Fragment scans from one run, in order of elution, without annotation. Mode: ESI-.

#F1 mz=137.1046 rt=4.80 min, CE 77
BEGIN PEAKS
46.0017; 6
59.0138; 7
90.0958; 9
137.1047; 999
END PEAKS

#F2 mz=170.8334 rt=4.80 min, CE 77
BEGIN PEAKS
52.0127; 173
123.0794; 180
154.0693; 681
170.8340; 999
END PEAKS

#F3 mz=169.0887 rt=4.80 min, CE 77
BEGIN PEAKS
72.0093; 386
152.0627; 999
169.0885; 626
END PEAKS

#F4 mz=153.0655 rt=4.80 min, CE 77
BEGIN PEAKS
49.6146; 696
62.6385; 714
71.6454; 819
77.1144; 695
79.3652; 748
91.5256; 708
109.0753; 947
112.4178; 817
123.7392; 685
137.4496; 818
153.0661; 999
END PEAKS

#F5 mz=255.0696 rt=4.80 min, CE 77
BEGIN PEAKS
57.9892; 67
61.9884; 999
END PEAKS

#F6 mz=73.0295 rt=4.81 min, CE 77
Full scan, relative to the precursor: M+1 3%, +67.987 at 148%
BEGIN PEAKS
49.0097; 31
73.0296; 999
END PEAKS

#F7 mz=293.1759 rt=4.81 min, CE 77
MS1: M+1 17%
BEGIN PEAKS
71.0142; 53
220.1469; 516
221.1548; 999
236.1055; 587
END PEAKS

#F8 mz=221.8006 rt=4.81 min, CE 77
BEGIN PEAKS
61.9885; 63
78.9862; 61
123.9022; 999
221.7999; 142
END PEAKS

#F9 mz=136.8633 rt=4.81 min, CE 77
BEGIN PEAKS
46.0017; 30
88.0806; 23
90.0955; 25
136.8630; 999
END PEAKS

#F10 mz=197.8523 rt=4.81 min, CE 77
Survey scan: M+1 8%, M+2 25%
BEGIN PEAKS
49.4631; 62
54.8052; 81
56.1811; 64
61.9884; 999
68.6949; 67
70.9720; 70
72.7088; 58
95.4520; 63
107.0240; 69
END PEAKS

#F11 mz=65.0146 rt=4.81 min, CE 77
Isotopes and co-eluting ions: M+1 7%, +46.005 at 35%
BEGIN PEAKS
46.1904; 35
65.0146; 999
END PEAKS

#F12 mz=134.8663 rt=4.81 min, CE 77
BEGIN PEAKS
107.0512; 8
134.8656; 999
END PEAKS

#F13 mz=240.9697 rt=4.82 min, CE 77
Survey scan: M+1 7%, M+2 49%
BEGIN PEAKS
59.0139; 999
74.0998; 62
125.8626; 55
133.0971; 56
188.1249; 65
END PEAKS

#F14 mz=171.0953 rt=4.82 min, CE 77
BEGIN PEAKS
45.9092; 176
73.0126; 407
154.0695; 999
171.0954; 402
END PEAKS

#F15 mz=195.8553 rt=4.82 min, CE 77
BEGIN PEAKS
61.9885; 999
66.4878; 106
107.0466; 94
128.1049; 87
END PEAKS

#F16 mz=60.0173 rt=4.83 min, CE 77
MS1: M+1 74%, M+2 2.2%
BEGIN PEAKS
60.0173; 999
END PEAKS

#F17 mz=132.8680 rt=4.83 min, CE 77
BEGIN PEAKS
66.0099; 29
78.9853; 7
118.0124; 8
132.8681; 999
END PEAKS

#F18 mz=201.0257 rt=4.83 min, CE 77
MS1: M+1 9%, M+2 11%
BEGIN PEAKS
50.9955; 43
59.0139; 999
98.0670; 48
157.0364; 91
201.0274; 54
END PEAKS

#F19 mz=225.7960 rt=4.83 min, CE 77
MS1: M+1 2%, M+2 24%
BEGIN PEAKS
118.8439; 59
123.9021; 299
125.8999; 999
127.8976; 264
169.9361; 54
225.7961; 183
END PEAKS

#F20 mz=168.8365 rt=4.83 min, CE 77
BEGIN PEAKS
41.9906; 138
72.0092; 638
152.0622; 999
168.8369; 514
END PEAKS

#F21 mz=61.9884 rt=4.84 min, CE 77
BEGIN PEAKS
45.9935; 65
61.9885; 999
END PEAKS

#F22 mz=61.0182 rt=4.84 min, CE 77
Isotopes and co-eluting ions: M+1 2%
BEGIN PEAKS
61.0182; 999
END PEAKS

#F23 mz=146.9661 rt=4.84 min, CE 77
BEGIN PEAKS
61.9885; 999
END PEAKS

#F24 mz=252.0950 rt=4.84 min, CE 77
BEGIN PEAKS
72.0091; 158
109.0720; 73
153.0657; 512
170.0923; 999
END PEAKS

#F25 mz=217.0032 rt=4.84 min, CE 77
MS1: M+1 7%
BEGIN PEAKS
59.0138; 999
116.9347; 118
138.8842; 73
174.9929; 340
217.0023; 139
END PEAKS

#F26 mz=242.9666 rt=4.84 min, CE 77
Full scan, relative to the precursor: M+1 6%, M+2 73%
BEGIN PEAKS
59.0139; 999
66.8031; 97
179.7552; 88
END PEAKS

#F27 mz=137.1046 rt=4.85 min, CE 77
BEGIN PEAKS
59.0139; 5
90.0955; 8
94.9801; 5
137.1047; 999
END PEAKS

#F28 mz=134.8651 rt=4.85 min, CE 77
BEGIN PEAKS
47.9126; 7
73.9274; 9
134.8656; 999
END PEAKS

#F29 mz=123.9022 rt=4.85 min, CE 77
BEGIN PEAKS
56.0853; 21
87.3510; 20
123.9023; 999
END PEAKS

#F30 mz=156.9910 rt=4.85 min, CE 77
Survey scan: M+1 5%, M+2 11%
BEGIN PEAKS
41.9936; 108
59.0139; 999
112.9224; 106
END PEAKS

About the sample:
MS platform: Thermo Orbitrap Exploris 240
Sample: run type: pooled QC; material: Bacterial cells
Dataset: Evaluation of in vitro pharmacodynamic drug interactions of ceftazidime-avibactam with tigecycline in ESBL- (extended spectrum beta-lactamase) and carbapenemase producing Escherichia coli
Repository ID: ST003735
